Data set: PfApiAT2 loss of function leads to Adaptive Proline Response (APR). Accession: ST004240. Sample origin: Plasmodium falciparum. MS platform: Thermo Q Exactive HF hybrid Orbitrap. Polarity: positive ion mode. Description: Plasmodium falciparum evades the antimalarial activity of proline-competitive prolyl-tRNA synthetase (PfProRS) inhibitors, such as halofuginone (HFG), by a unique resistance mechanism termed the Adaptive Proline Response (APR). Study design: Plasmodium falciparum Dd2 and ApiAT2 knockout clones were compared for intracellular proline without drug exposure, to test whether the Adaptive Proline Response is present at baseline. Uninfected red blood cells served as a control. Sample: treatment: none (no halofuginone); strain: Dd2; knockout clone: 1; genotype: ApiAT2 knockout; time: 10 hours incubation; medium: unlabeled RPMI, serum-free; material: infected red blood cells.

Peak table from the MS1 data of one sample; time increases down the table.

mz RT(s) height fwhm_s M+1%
274.273 362 5.9e5 6 -
200.201 362 5.4e5 12 16
100.112 362 3.0e5 16 -
107.070 362 3.3e5 41 -
111.055 362 2.6e5 4 -
182.190 362 2.7e6 5 14
218.211 362 3.6e5 12 -
104.107 362 3.1e5 1 -
230.140 363 2.7e6 21 -
298.310 363 9.2e5 19 -
353.221 363 5.9e5 4 24
295.287 363 4.7e5 2 -
244.103 363 3.1e5 4 -
190.992 363 2.8e5 21 -
565.353 363 3.9e5 6 -
132.165 363 4.8e5 6 -
186.213 364 1.0e6 5 -
223.988 364 3.0e5 40 -
187.219 364 4.5e5 2 -
601.439 364 3.8e5 4 23
509.290 364 3.1e5 6 -
203.139 364 8.5e5 6 12
245.185 364 4.8e5 6 -
231.143 364 3.2e5 11 -
214.100 364 3.1e5 10 -
157.170 365 2.8e5 6 -
146.980 366 1.8e6 2 -
113.054 366 3.6e5 4 -
259.282 367 7.6e5 4 9
477.170 367 5.5e5 3 17
637.467 367 5.4e5 4 83
288.149 367 4.2e5 5 -
266.211 367 2.6e5 5 -
105.954 368 3.7e5 3 -
250.079 368 1.4e6 5 10
121.966 368 8.5e5 7 -
186.213 368 8.1e5 6 -
353.935 368 4.8e5 9 -
123.964 368 4.7e5 4 -
187.218 368 3.7e5 4 -
287.146 368 3.7e6 6 -
102.128 368 1.8e6 2 -
228.097 368 1.4e6 5 -
455.188 369 2.5e6 4 21
146.980 369 3.7e6 5 -
103.956 369 9.9e5 4 -
105.954 369 5.3e5 3 -
250.180 370 2.6e5 5 -
83.060 370 6.8e5 6 -
147.076 370 1.2e6 20 7
186.213 370 7.9e5 7 -
623.451 371 2.8e5 4 65
83.060 371 9.2e5 2 -
118.065 371 8.3e5 13 -
432.280 371 8.3e5 6 25
300.325 371 3.9e5 23 -
437.235 371 3.3e5 5 23
163.133 372 1.6e6 84 -
187.219 372 3.7e5 4 -
187.144 372 2.9e5 6 -
412.984 372 2.8e5 14 -
102.128 372 2.0e6 4 -
530.324 372 4.3e5 3 26
466.328 373 2.9e5 2 26
187.218 373 3.3e5 1 -
124.087 373 2.6e6 1 -
186.213 374 7.9e5 13 -
659.480 374 5.2e5 4 -
528.308 374 2.7e5 3 32
526.292 374 2.6e5 2 27
83.060 374 1.1e6 3 -
101.071 374 9.8e5 4 -
408.415 374 3.1e5 1 -
164.074 374 2.9e5 5 -
272.258 374 2.8e5 11 20
659.982 375 3.7e5 4 45
287.269 375 5.1e5 4 20
124.087 375 2.6e6 2 -
502.292 375 1.0e6 3 26
75.100 376 5.7e5 1 -
187.218 376 3.3e5 4 -
282.206 376 2.8e5 5 23
341.352 376 6.3e5 3 24
83.060 376 1.1e6 1 -
75.100 376 6.5e5 2 -
271.274 377 6.4e5 4 -
480.308 377 4.0e5 3 -
102.128 377 2.7e6 6 -
101.071 378 9.3e5 4 -
140.143 378 4.0e5 6 11
124.087 378 2.7e6 3 -
214.079 378 3.0e5 34 -
171.185 379 3.7e5 34 -
482.323 380 1.0e6 3 29
124.087 381 3.4e6 2 -
83.060 381 1.3e6 2 -
102.128 381 3.1e6 4 -
165.113 381 1.3e6 20 10
108.081 381 1.1e6 3 -
101.071 381 1.0e6 2 -
480.308 381 5.3e5 2 26
256.090 381 5.0e5 4 21
313.321 381 5.0e5 3 27
187.218 381 3.6e5 8 -
524.298 381 3.1e5 4 -
167.154 381 2.9e5 47 -
217.107 381 2.8e5 47 -
681.492 381 4.1e5 3 109
118.086 381 3.5e5 20 -
182.985 382 2.3e6 9 5
104.107 382 6.3e5 1 -
172.956 382 5.7e5 1 -
131.930 382 2.9e5 1 -
407.412 382 6.0e5 2 25
263.087 382 2.6e5 10 -
134.045 383 2.5e5 9 -
252.195 383 7.5e5 4 17
186.213 383 7.2e5 8 -
184.986 383 3.5e5 6 -
102.128 383 3.0e6 3 -
146.980 383 8.3e5 10 -
144.982 383 1.8e6 7 -
108.081 383 9.5e5 4 9
454.292 384 1.1e6 3 23
127.123 384 3.3e5 6 -
144.138 384 3.2e5 20 -
141.958 385 2.5e6 5 3
101.071 385 1.2e6 3 -
159.969 385 8.6e5 6 -
247.166 386 2.9e5 27 18
146.165 386 8.4e5 12 -
476.306 386 7.6e5 4 22
282.206 386 3.3e5 5 28
102.128 386 3.1e6 7 8
481.261 386 2.7e5 4 -
170.081 387 6.8e5 11 11
146.154 387 8.2e5 23 -
248.200 387 6.9e5 5 20
104.107 387 5.7e5 2 -
172.956 387 3.3e5 2 -
214.100 387 3.0e5 20 -
75.100 387 8.3e5 3 -
125.090 387 4.0e5 12 -
285.289 388 1.1e6 3 20
186.213 388 5.4e5 7 -
83.060 388 1.6e6 10 -
181.025 388 1.3e6 5 -
118.065 388 8.1e5 16 -
270.105 388 7.8e5 4 -
183.024 388 6.2e5 5 -
171.149 388 5.8e5 33 -
143.154 388 3.5e5 36 -
703.506 388 2.8e5 4 77
385.378 388 6.3e5 3 23
125.107 390 6.9e5 5 8
101.071 390 2.1e6 7 -
116.107 390 3.2e5 11 -
139.123 390 3.0e5 28 -
111.092 390 2.8e5 17 -
158.154 390 3.9e5 9 -
156.138 390 3.5e5 5 14
187.219 390 2.9e5 6 -
171.149 390 7.2e5 5 12
369.084 391 4.6e5 15 -
310.035 391 2.7e5 20 -
146.165 391 9.0e5 3 -
453.343 391 2.6e5 4 -
100.112 391 2.8e6 5 7
186.213 391 5.4e5 6 -
186.214 392 5.1e5 4 -
83.085 392 2.7e5 4 -
118.065 392 6.9e5 12 -
780.631 393 3.6e5 3 50
794.603 393 2.8e6 6 48
164.091 393 4.4e5 12 -
102.128 393 2.0e6 4 -
147.076 393 8.7e5 5 8
616.175 393 3.6e5 2 56
792.588 393 1.4e6 4 46
790.573 393 6.9e5 3 51
93.067 394 3.8e5 1 -
214.085 394 5.9e5 9 -
92.730 394 2.8e5 1 -
780.587 394 3.9e5 3 47
89.840 394 2.8e5 1 -
92.732 394 9.1e5 4 -
92.844 394 4.5e5 3 -
92.731 394 3.5e5 5 -
766.572 395 3.3e6 3 54
124.087 395 2.7e6 2 -
92.956 395 1.3e6 3 -
90.177 395 8.8e5 3 -
90.064 395 7.3e5 3 -
93.068 395 6.3e5 3 -
92.954 395 5.1e5 3 -
764.557 395 4.2e5 4 56
90.175 395 3.5e5 3 -
93.066 395 2.5e5 3 -
90.065 395 2.0e6 3 -
214.081 395 2.8e5 13 -
